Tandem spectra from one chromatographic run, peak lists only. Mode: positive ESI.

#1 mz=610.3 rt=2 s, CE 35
592.2/3.2
578.2/6.4
577.2/19.3
449.1/22.1
448.2/100.0
436.1/12.8
398.2/18.7
397.2/80.2
368.2/10.4
366.2/4.4
365.2/13.5
236.1/8.0
195.1/16.8
174.1/3.3

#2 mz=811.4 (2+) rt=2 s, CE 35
1222.5/11.9
1221.4/13.4
1165.5/19.9
1164.5/30.9
1066.4/9.4
1065.5/12.7
793.2/12.6
788.0/20.9
737.0/100.0
736.2/72.7
722.6/25.1
680.5/75.7
679.7/45.8
666.0/35.1

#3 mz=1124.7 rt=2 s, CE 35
1107.6/4.0
1106.5/28.4
1105.7/3.4
1096.6/4.1
1067.6/10.1
1066.5/100.0
1065.7/18.9
1038.6/4.7
995.6/7.8
994.6/4.1
864.5/3.6

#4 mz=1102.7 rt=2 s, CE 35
1084.4/46.7
1083.3/7.8
1044.3/23.6
892.4/15.2
666.2/91.7
665.2/100.0
648.2/26.5
647.2/26.5
608.3/15.0
607.3/12.2
487.2/8.1
486.2/22.3
485.2/21.5
339.2/8.8

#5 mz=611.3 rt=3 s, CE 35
578.2/25.2
450.2/15.3
449.2/100.0
448.2/45.1
437.2/11.9
436.1/7.5
399.2/11.5
398.2/78.5
397.2/32.6
369.3/8.3
366.1/10.3
236.2/7.5
196.0/6.3
195.1/13.0

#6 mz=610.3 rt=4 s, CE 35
592.2/3.2
578.3/7.4
577.2/19.4
449.2/26.8
448.2/100.0
436.1/14.2
398.2/21.0
397.2/84.1
368.2/9.1
366.3/3.9
365.2/11.2
236.2/8.1
195.1/15.8
174.1/3.5

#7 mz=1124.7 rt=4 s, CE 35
1107.7/2.7
1106.5/28.1
1105.5/11.3
1096.6/3.5
1067.5/10.0
1066.5/100.0
1065.5/41.5
1038.5/5.3
1037.5/2.8
995.5/8.2
994.6/4.1
949.5/2.2
864.5/3.5
863.6/3.5

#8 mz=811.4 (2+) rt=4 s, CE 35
1222.5/7.1
1221.5/9.9
1165.4/15.4
1164.4/20.7
1065.4/8.8
793.6/7.1
788.5/11.8
787.8/8.7
737.4/15.4
736.6/100.0
723.0/10.4
680.9/11.9
680.0/59.5
666.0/22.7

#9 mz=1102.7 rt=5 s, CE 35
1084.4/45.3
1044.3/23.5
989.4/8.4
892.4/9.5
666.2/100.0
665.2/65.5
648.3/28.4
647.5/21.5
608.3/9.2
607.4/12.8
487.2/7.1
486.2/14.3
485.2/10.8
339.2/6.9

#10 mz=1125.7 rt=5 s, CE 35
1108.7/2.5
1107.5/31.1
1097.5/4.6
1068.6/6.6
1067.6/100.0
1066.7/16.2
1063.7/2.1
1039.6/6.7
996.6/9.7
995.4/2.7
865.4/2.8

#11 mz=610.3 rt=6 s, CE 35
592.2/3.9
578.2/7.5
577.1/16.4
449.2/24.3
448.2/100.0
436.2/13.2
398.3/20.0
397.2/80.9
368.2/7.6
366.3/4.9
365.2/12.8
236.2/8.4
195.1/18.5
174.2/3.3

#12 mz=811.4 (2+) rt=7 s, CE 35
1222.4/9.2
1221.4/10.1
1165.5/16.4
1164.5/19.0
1065.4/10.2
793.6/8.8
788.1/16.4
737.4/17.7
736.6/100.0
722.6/19.0
680.8/12.5
680.1/61.7
666.5/15.9
665.8/10.6

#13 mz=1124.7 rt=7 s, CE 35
1106.5/25.7
1105.5/13.7
1096.5/3.0
1095.6/2.2
1067.5/6.3
1066.5/100.0
1065.6/63.6
1038.5/6.7
1037.5/3.9
995.5/7.6
994.5/6.1
949.6/2.0
864.5/3.0
863.5/3.3

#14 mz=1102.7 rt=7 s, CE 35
1084.5/35.1
1044.4/45.1
989.5/8.5
892.4/17.6
666.2/100.0
665.3/96.9
648.4/32.4
647.5/30.0
607.2/13.6
514.0/7.6
487.2/6.6
486.2/28.1
485.2/11.9
339.3/10.0

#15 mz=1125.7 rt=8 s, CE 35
1107.6/26.9
1106.6/7.5
1097.5/3.2
1068.5/6.9
1067.5/100.0
1066.5/41.4
1039.6/7.4
1038.6/2.3
996.4/7.2
995.5/3.1
950.5/2.6
865.5/3.6

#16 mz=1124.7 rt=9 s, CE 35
1107.5/4.2
1106.5/34.1
1096.5/4.4
1067.6/12.1
1066.6/100.0
1065.9/29.3
1062.6/2.5
1038.5/8.9
995.5/10.2
949.6/3.1
864.5/4.8

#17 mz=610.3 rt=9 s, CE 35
578.2/9.1
577.3/17.7
449.2/25.0
448.2/100.0
436.1/12.5
398.2/22.1
397.2/76.0
368.2/10.7
366.3/5.2
365.2/10.1
236.1/7.7
224.2/3.1
195.1/15.6
174.2/4.0

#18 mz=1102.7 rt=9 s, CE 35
1084.4/47.6
1044.5/34.9
1043.9/14.0
989.3/7.3
893.3/7.9
666.3/100.0
665.2/80.6
648.4/23.3
647.3/14.0
608.3/8.8
607.3/8.2
487.3/9.1
486.2/26.8
485.2/14.4

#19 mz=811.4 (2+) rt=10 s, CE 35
1222.5/9.3
1165.4/24.1
1164.4/8.0
1066.4/11.3
789.0/6.8
788.3/16.1
736.9/100.0
736.2/20.1
728.0/8.0
722.7/14.4
680.9/14.8
680.2/60.7
666.4/27.7
665.7/9.6

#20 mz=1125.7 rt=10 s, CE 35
1107.6/29.7
1106.7/9.9
1097.6/3.3
1068.6/7.3
1067.6/100.0
1066.8/49.3
1065.9/8.5
1063.6/2.3
1039.6/7.1
1038.8/3.4
996.6/9.5
995.7/3.9
865.5/2.6
864.6/3.6

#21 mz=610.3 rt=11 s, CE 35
592.2/3.1
578.3/6.3
577.3/17.7
449.2/20.7
448.2/100.0
436.1/13.2
398.3/20.0
397.2/80.1
368.2/10.0
366.3/4.2
365.3/12.9
236.2/7.7
224.2/2.7
195.1/14.3

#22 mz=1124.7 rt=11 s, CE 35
1107.7/2.2
1106.6/27.7
1105.6/13.0
1096.5/3.8
1095.6/2.3
1067.6/5.6
1066.6/100.0
1065.5/60.3
1038.6/5.7
1037.5/2.3
995.5/9.1
994.5/4.8
864.5/4.0
863.4/2.3

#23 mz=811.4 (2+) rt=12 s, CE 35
1222.4/10.5
1165.5/26.8
1164.4/13.9
1066.4/8.1
1065.4/7.9
793.7/12.9
788.5/21.5
737.4/39.2
736.6/100.0
722.6/17.8
680.9/21.0
680.1/76.9
667.0/9.0
666.2/26.1

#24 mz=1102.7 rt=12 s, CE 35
1084.6/31.7
1084.0/11.7
1044.4/27.8
1043.6/9.0
893.3/8.0
666.3/100.0
665.2/77.0
648.3/17.2
647.3/24.1
608.3/11.2
607.3/7.8
486.3/22.4
485.3/12.8
339.1/8.9

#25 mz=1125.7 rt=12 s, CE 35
1108.7/3.1
1107.6/30.2
1097.6/4.3
1068.6/6.7
1067.6/100.0
1066.8/21.7
1066.0/2.0
1063.5/2.2
1039.4/7.7
996.5/7.8
995.5/2.0
865.4/3.2

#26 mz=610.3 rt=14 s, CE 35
592.1/3.4
578.3/6.5
577.2/18.3
449.2/22.1
448.2/100.0
436.2/13.7
434.2/3.2
398.2/18.1
397.2/78.1
368.2/9.3
366.3/4.4
365.3/13.9
236.2/8.1
195.1/15.1

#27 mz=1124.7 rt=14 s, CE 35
1106.6/27.5
1105.6/13.6
1096.6/2.9
1095.5/2.2
1067.5/7.0
1066.6/100.0
1065.5/61.7
1038.6/5.6
1037.7/4.5
995.5/7.8
994.5/5.7
864.4/3.3
863.4/2.6

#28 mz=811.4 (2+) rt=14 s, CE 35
1222.5/10.0
1221.4/10.4
1165.5/21.3
1164.4/20.3
1065.3/9.5
793.5/12.1
788.2/19.5
737.0/100.0
736.3/53.1
727.9/9.0
722.6/21.6
680.5/59.3
679.8/35.4
666.1/25.5

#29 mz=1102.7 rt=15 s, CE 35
1084.4/42.9
1044.2/37.7
989.5/9.0
891.9/10.7
666.3/100.0
665.2/68.3
648.3/24.0
647.3/14.9
633.3/8.7
607.2/7.1
536.2/7.4
487.4/7.0
486.2/23.2
485.2/17.5

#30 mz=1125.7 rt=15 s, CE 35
1108.6/2.1
1107.7/19.9
1107.1/6.3
1097.6/4.0
1068.6/9.0
1067.6/100.0
1066.7/21.4
1039.6/4.8
996.5/7.4
995.5/2.4
865.3/3.4

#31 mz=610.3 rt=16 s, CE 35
592.2/2.9
578.2/6.9
577.3/17.8
449.2/21.3
448.2/100.0
436.1/13.5
398.3/18.5
397.3/79.2
368.2/9.5
366.2/4.1
365.2/12.1
236.2/6.7
195.2/16.5
174.2/3.1

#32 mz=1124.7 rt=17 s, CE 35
1107.6/2.2
1106.6/24.1
1105.6/10.5
1096.6/2.3
1067.5/6.8
1066.6/100.0
1065.6/42.5
1038.5/6.6
1037.5/2.1
995.5/7.5
994.6/4.1
864.4/3.5
863.4/2.2

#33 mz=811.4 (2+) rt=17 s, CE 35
1222.5/13.3
1221.5/17.6
1165.5/25.3
1164.5/32.0
1066.4/9.3
1065.4/14.1
788.0/24.9
737.0/100.0
736.2/83.7
727.6/8.9
722.6/29.1
680.5/66.9
679.8/57.9
666.1/39.3

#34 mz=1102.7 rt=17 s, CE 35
1084.7/31.8
1044.3/29.6
893.3/8.3
892.2/12.4
666.3/100.0
665.2/60.5
648.2/22.4
647.1/19.4
608.3/15.0
607.4/8.4
487.3/9.5
486.2/13.8
485.3/14.7
339.3/9.1

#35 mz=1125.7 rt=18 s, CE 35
1108.7/2.3
1107.6/24.5
1106.8/6.7
1097.4/3.6
1068.6/8.3
1067.5/100.0
1066.5/25.4
1039.5/6.0
996.7/8.2
995.6/3.0
950.5/2.1
865.5/3.3
864.4/2.6

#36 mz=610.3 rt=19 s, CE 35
592.3/2.8
578.2/7.7
577.2/18.2
449.2/24.2
448.2/100.0
436.1/11.5
398.3/18.9
397.2/79.6
368.1/9.8
366.2/4.9
365.2/12.1
236.3/7.3
195.2/16.6
174.2/2.9

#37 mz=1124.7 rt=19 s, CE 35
1107.7/2.9
1106.6/29.7
1105.6/8.3
1096.7/4.2
1067.5/9.7
1066.6/100.0
1065.7/45.7
1062.7/2.1
1038.5/6.3
995.5/8.5
994.5/4.6
949.7/2.0
864.4/3.4
863.3/2.2

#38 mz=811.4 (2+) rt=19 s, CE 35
1222.4/13.2
1221.4/11.0
1165.5/23.6
1164.5/20.6
1066.4/11.1
1065.3/12.4
788.1/20.3
737.0/100.0
736.3/64.8
722.7/26.1
680.5/64.9
679.8/47.9
666.9/10.3
666.1/33.6

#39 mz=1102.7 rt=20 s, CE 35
1084.4/35.9
1044.3/32.9
989.2/6.7
893.4/8.1
892.4/8.2
666.3/100.0
665.1/64.6
648.3/22.2
647.3/21.3
608.3/9.7
607.1/10.0
486.3/14.2
485.2/19.5
339.2/8.9

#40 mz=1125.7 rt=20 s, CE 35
1108.7/2.0
1107.6/32.8
1106.4/5.0
1097.6/3.3
1068.7/6.3
1067.6/100.0
1066.7/36.1
1065.9/8.1
1039.7/7.0
1038.6/2.3
996.6/9.1
995.6/4.1
950.5/2.0
865.6/3.7

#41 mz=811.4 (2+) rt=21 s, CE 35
1221.5/9.0
1165.5/13.8
1164.5/18.4
1065.5/8.1
793.6/8.5
788.1/14.0
737.5/17.7
736.6/100.0
727.7/7.4
723.1/9.1
722.3/9.0
681.0/12.9
680.0/56.2
666.1/21.0

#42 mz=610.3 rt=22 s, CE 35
592.2/3.0
578.2/6.6
577.2/18.6
449.2/22.6
448.2/100.0
436.1/13.2
398.2/19.9
397.2/79.6
368.2/9.5
366.2/4.1
365.2/11.7
236.1/7.7
224.1/3.3
195.1/15.9

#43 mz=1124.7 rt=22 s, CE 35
1107.7/2.5
1106.6/27.4
1105.5/2.7
1096.5/3.1
1067.6/9.3
1066.6/100.0
1065.7/25.7
1038.5/5.5
995.6/7.5
994.7/2.6
949.5/2.6
864.4/4.2

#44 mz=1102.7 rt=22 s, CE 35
1084.5/34.5
1044.4/22.5
989.3/7.2
971.4/4.9
893.3/10.7
892.2/13.1
666.2/100.0
665.2/56.9
648.3/20.6
647.2/19.2
608.3/10.1
607.3/6.3
486.2/17.0
485.3/8.6

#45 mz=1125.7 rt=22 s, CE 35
1108.6/2.1
1107.6/31.2
1097.6/3.0
1068.5/8.9
1067.6/100.0
1066.7/18.4
1039.6/6.1
996.7/5.9
995.8/3.8
900.4/2.3
865.6/3.6

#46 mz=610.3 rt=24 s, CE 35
592.2/3.1
578.3/7.1
577.2/18.4
449.2/22.6
448.2/100.0
436.2/12.9
398.2/21.5
397.2/79.2
368.2/9.6
366.2/4.8
365.2/12.3
236.2/7.7
195.1/16.0
174.1/2.8

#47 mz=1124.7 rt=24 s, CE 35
1107.7/2.1
1106.6/28.4
1105.8/5.3
1096.5/3.3
1067.5/10.0
1066.6/100.0
1065.7/29.7
1038.5/6.5
995.7/8.8
994.7/3.1
949.5/2.6
864.4/3.5

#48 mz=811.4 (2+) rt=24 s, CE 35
1222.6/12.9
1221.5/9.6
1165.4/20.5
1164.4/18.2
1066.5/9.8
1065.4/8.5
788.1/18.6
737.0/100.0
736.2/45.0
722.7/20.8
680.9/15.2
680.1/83.5
666.4/23.3
665.8/11.9

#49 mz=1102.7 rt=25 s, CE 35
1084.5/32.3
1044.2/35.8
971.4/6.2
893.5/14.0
892.3/7.5
666.3/100.0
665.3/94.7
648.2/23.9
647.2/19.2
608.3/8.0
607.4/13.3
487.3/7.9
486.2/17.2
485.5/12.6

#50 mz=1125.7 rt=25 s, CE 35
1107.7/31.8
1106.8/6.1
1097.7/3.1
1068.6/8.5
1067.6/100.0
1066.8/34.9
1066.0/8.2
1063.6/2.0
1039.5/5.9
1038.6/2.5
996.5/7.1
995.6/3.5
865.3/2.7
864.5/2.7

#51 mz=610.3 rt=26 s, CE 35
592.2/3.1
578.3/6.9
577.2/17.8
449.2/25.1
448.1/100.0
437.2/3.0
436.2/11.7
398.3/17.9
397.3/84.9
368.2/10.9
366.4/4.6
365.3/12.6
236.2/7.6
195.1/16.3

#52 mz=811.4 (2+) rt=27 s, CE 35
1222.5/10.8
1221.5/15.6
1165.4/21.4
1164.4/27.1
1065.4/13.5
793.6/10.0
788.1/21.7
737.0/100.0
736.3/67.7
727.7/7.9
722.6/21.9
680.4/58.1
679.7/45.2
666.0/31.9

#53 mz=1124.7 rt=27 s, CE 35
1106.6/25.3
1105.5/12.7
1096.6/4.0
1067.6/7.2
1066.5/100.0
1065.6/55.0
1038.6/6.2
1037.7/3.3
995.6/8.2
994.5/5.8
949.6/2.3
864.5/3.8
863.5/2.9

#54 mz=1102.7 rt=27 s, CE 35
1084.6/36.7
1044.2/34.8
892.5/9.3
666.2/100.0
665.2/83.9
648.3/25.4
647.2/20.3
608.2/12.6
607.3/13.6
504.3/9.8
487.3/6.3
486.3/23.5
485.3/13.9
391.3/6.2

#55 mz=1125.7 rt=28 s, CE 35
1108.6/3.3
1107.6/28.3
1106.7/4.9
1097.5/4.0
1068.6/8.5
1067.6/100.0
1066.9/32.9
1065.9/4.4
1039.6/6.7
996.6/9.4
995.5/3.6
950.7/2.2
865.4/3.4
864.6/2.8

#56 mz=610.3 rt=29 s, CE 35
592.2/2.9
578.3/7.3
577.2/17.3
449.2/22.3
448.1/100.0
436.1/13.1
398.3/19.0
397.2/77.6
368.1/9.8
366.2/5.0
365.2/12.1
236.2/7.9
195.1/16.2
174.2/2.8

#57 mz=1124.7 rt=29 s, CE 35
1107.6/2.1
1106.6/26.0
1105.7/7.7
1096.7/4.2
1067.5/7.9
1066.6/100.0
1065.7/39.0
1038.6/6.9
1037.7/2.1
995.5/9.1
994.5/3.0
899.4/2.4
864.5/3.6
863.5/2.8

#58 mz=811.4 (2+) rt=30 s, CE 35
1222.5/14.5
1165.5/28.2
1164.4/9.7
1066.5/8.1
1065.4/8.8
788.2/18.3
737.8/10.7
736.9/100.0
736.3/26.4
723.5/9.2
722.7/14.4
680.9/20.9
680.1/71.0
666.2/25.8

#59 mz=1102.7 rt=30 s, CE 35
1084.5/45.7
1044.5/15.7
1043.9/10.8
893.2/7.1
892.4/8.0
666.3/100.0
665.2/86.9
648.2/23.6
647.2/20.5
608.2/8.2
607.3/8.2
486.3/21.9
485.3/21.2
339.1/9.5

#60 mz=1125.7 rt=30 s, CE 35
1108.7/2.8
1107.5/31.8
1097.7/2.6
1068.6/6.4
1067.6/100.0
1066.8/26.0
1065.8/3.0
1039.6/6.4
996.5/6.4
995.7/2.5
865.3/2.6

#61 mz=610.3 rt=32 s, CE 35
578.3/5.9
577.3/17.9
449.2/20.8
448.2/100.0
436.1/13.8
434.2/3.0
398.2/20.0
397.2/77.0
368.2/9.3
366.2/4.6
365.2/12.3
236.3/8.6
195.1/16.2
174.2/3.0

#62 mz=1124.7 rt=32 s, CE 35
1107.7/2.3
1106.6/26.8
1105.6/9.2
1096.6/3.9
1067.6/6.6
1066.6/100.0
1065.7/48.3
1038.6/6.8
1037.5/2.5
995.5/9.5
994.5/3.9
949.7/2.6
864.4/4.0
863.5/2.3

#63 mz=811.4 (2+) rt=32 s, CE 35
1222.5/7.3
1221.4/10.2
1165.4/15.8
1164.4/19.7
1065.4/9.1
793.0/6.5
788.5/12.2
787.7/9.5
737.4/12.4
736.5/100.0
722.6/16.9
680.4/40.8
679.7/34.1
666.1/23.1

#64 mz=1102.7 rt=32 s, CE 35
1084.6/33.8
1044.4/29.6
971.1/6.5
892.3/10.5
666.2/100.0
665.3/87.2
648.3/22.7
647.3/17.2
608.2/11.5
505.3/5.8
504.3/5.7
486.2/19.2
485.2/12.8
339.1/11.4

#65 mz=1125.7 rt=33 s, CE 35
1107.5/33.3
1097.6/5.3
1068.6/7.5
1067.6/100.0
1066.8/20.5
1065.9/2.1
1039.6/8.6
996.6/8.0
865.5/3.5

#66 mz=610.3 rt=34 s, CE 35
578.2/6.0
577.2/18.7
449.2/22.2
448.2/100.0
436.2/10.6
398.3/20.2
397.2/79.5
368.2/8.9
366.2/4.6
365.2/11.0
236.2/8.9
224.1/2.8
195.1/16.4
174.1/3.0

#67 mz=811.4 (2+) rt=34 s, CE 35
1222.5/11.3
1221.5/10.7
1165.5/21.3
1164.5/31.0
1066.4/7.8
1065.4/13.1
793.2/11.8
788.1/25.1
737.0/77.6
736.4/90.8
722.6/26.6
681.0/17.3
680.0/100.0
666.1/37.2

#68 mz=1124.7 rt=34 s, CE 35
1107.6/2.7
1106.6/22.3
1105.7/6.7
1096.6/3.8
1067.7/7.7
1066.6/100.0
1065.5/26.4
1038.6/4.9
1037.9/2.8
995.7/6.1
994.7/3.6
949.6/2.2
899.6/2.0
864.5/3.4

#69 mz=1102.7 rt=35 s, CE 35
1084.5/53.7
1044.3/33.5
893.5/7.6
892.5/9.8
666.3/100.0
665.2/71.0
648.3/23.5
647.2/12.9
608.2/15.2
607.4/8.4
486.2/25.4
485.2/16.5
391.4/7.4
339.3/6.6

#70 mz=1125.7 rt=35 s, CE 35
1107.6/29.4
1097.5/5.8
1068.6/9.0
1067.5/100.0
1066.4/12.5
1063.6/2.2
1039.6/4.5
996.5/8.7
995.8/3.4
865.5/3.4

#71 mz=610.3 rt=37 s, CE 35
592.3/3.6
578.2/11.6
577.2/17.0
449.3/35.2
448.2/100.0
436.2/14.2
398.3/27.5
397.2/87.1
368.2/11.4
365.3/13.9
236.2/8.2
224.2/3.7
195.1/17.4
174.3/3.8

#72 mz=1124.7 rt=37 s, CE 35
1106.6/26.9
1105.7/7.3
1096.6/3.9
1067.6/7.7
1066.5/100.0
1065.5/27.2
1062.7/2.1
1038.6/5.4
995.5/6.9
994.8/3.3
864.5/3.3
863.4/2.1

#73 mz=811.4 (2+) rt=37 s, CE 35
1222.4/9.1
1221.5/10.1
1165.5/15.7
1164.5/19.3
1066.3/8.4
788.5/11.5
787.7/7.9
737.4/15.1
736.6/100.0
723.0/12.2
722.3/8.5
680.8/12.7
680.1/65.0
666.1/23.9

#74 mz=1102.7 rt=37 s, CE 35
1084.4/36.1
1044.4/34.4
989.3/5.3
893.4/5.5
892.5/11.0
666.2/100.0
665.2/59.3
648.3/28.5
647.4/14.9
608.2/14.5
607.2/9.3
486.3/19.7
485.2/15.9
391.2/7.0

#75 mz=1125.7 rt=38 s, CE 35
1107.6/28.0
1106.6/6.9
1097.6/3.3
1068.5/6.2
1067.5/100.0
1066.5/37.0
1039.6/5.1
1038.7/2.6
996.5/9.3
995.6/3.3
950.5/2.4
865.5/3.0

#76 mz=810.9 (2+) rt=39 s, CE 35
1222.5/9.0
1221.5/11.3
1165.4/11.7
1164.4/17.0
1065.4/11.2
793.6/8.5
788.1/15.8
737.3/10.3
736.5/100.0
727.6/5.1
722.5/17.9
680.8/7.0
679.9/66.9
666.0/17.3

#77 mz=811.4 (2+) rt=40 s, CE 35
1221.5/10.8
1165.4/12.8
1164.4/21.0
1065.4/8.1
793.6/8.5
788.1/15.5
737.4/14.7
736.6/100.0
722.9/10.3
722.3/8.9
681.0/12.7
680.0/68.5
666.5/15.3
665.8/10.3

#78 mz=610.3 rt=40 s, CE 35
592.3/3.5
578.2/6.8
577.2/18.8
449.2/22.5
448.2/100.0
436.2/12.2
398.3/17.9
397.2/83.8
368.2/10.9
366.3/5.1
365.2/12.1
236.1/7.1
195.1/15.9
192.2/3.1

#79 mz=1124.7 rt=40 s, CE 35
1107.6/2.9
1106.6/27.8
1105.9/3.0
1096.6/4.3
1067.5/10.8
1066.5/100.0
1065.7/17.4
1062.7/3.1
1038.6/5.7
995.5/8.7
994.7/3.0
949.6/2.1
899.5/2.9
864.4/3.2

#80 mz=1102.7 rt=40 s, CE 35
1084.5/33.3
1044.5/26.8
893.5/9.5
892.2/9.0
666.3/100.0
665.3/57.3
648.3/20.0
647.2/16.7
608.3/16.2
607.2/6.1
487.3/5.9
486.4/18.1
485.4/10.5
339.2/6.2

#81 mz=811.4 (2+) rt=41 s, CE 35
1222.4/10.0
1221.5/9.2
1165.4/18.4
1164.4/18.4
1065.5/8.5
793.5/9.6
788.1/14.2
737.4/16.1
736.6/100.0
722.7/16.8
681.0/14.2
680.1/70.4
666.5/17.5
665.7/8.7

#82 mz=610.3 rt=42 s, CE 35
592.2/3.5
578.3/11.4
577.2/17.4
449.2/30.8
448.2/100.0
436.2/10.8
398.2/22.1
397.2/84.0
368.3/7.0
366.3/6.6
365.2/13.8
236.2/7.7
224.3/4.0
195.3/17.9

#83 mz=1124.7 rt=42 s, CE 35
1106.5/26.5
1105.6/16.9
1096.6/3.5
1067.6/6.9
1066.6/100.0
1065.5/72.6
1062.6/2.6
1038.6/5.3
1037.6/4.3
995.5/8.4
994.5/7.0
949.6/3.1
864.5/3.0
863.5/3.2

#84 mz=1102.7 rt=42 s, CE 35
1084.5/43.9
1044.3/28.2
893.3/12.1
666.2/100.0
665.2/80.3
648.3/30.8
647.2/16.4
608.4/9.5
607.2/8.9
504.2/10.5
487.2/8.9
486.2/24.9
485.3/18.8
339.1/13.8

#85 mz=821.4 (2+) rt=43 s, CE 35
1246.3/54.4
1227.4/85.2
1226.3/100.0
1169.4/61.8
1134.5/39.2
1133.4/77.5
962.7/40.4
804.0/45.5
733.4/68.1
725.1/41.8
690.8/34.7
682.2/95.2
668.5/82.1
478.2/59.6

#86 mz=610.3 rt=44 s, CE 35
592.2/3.0
578.2/6.7
577.2/17.5
449.2/19.4
448.2/100.0
436.1/13.4
398.3/18.9
397.2/81.2
368.2/10.2
366.3/4.2
365.2/13.3
236.2/7.3
224.2/3.1
195.2/16.8

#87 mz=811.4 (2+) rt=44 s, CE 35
1222.5/9.7
1221.5/14.5
1165.4/19.9
1164.4/23.2
1066.4/8.2
1065.4/11.9
793.5/10.8
788.1/21.8
737.0/100.0
736.2/58.0
722.6/26.2
680.9/11.9
680.1/85.0
666.0/32.4

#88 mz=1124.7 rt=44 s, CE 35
1107.6/2.2
1106.6/25.7
1105.7/5.8
1096.5/2.7
1067.5/11.0
1066.6/100.0
1065.7/32.4
1038.6/6.7
1037.7/2.8
995.6/10.1
994.5/2.3
949.6/2.4
864.4/3.6
863.5/2.6

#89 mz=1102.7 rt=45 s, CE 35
1084.3/45.1
1044.4/28.4
989.3/7.6
893.3/11.6
892.4/6.7
666.3/100.0
665.3/88.5
648.2/27.5
647.3/15.9
608.2/7.4
607.2/14.7
486.2/21.9
485.2/16.0
391.3/6.8

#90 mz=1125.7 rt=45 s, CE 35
1108.6/2.4
1107.5/33.5
1097.6/3.8
1068.6/8.9
1067.6/100.0
1067.0/41.3
1039.5/7.5
1038.8/2.3
996.5/10.5
995.5/2.8
950.5/2.7
900.3/2.2
865.5/2.6

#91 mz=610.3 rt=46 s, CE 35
578.2/7.3
577.2/18.9
449.2/22.4
448.1/100.0
436.2/12.7
434.2/3.2
398.2/18.0
397.2/84.1
368.1/10.2
366.3/5.1
365.2/11.5
236.3/8.0
195.1/15.6
174.2/3.1

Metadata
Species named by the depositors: Spinacia oleracea
Instrument: LTQ-FT (Thermo Fisher Scientific)
Sample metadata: tissue: leaf; cultivar: Nihon; organism: Spinacia oleracea; treatment: no film
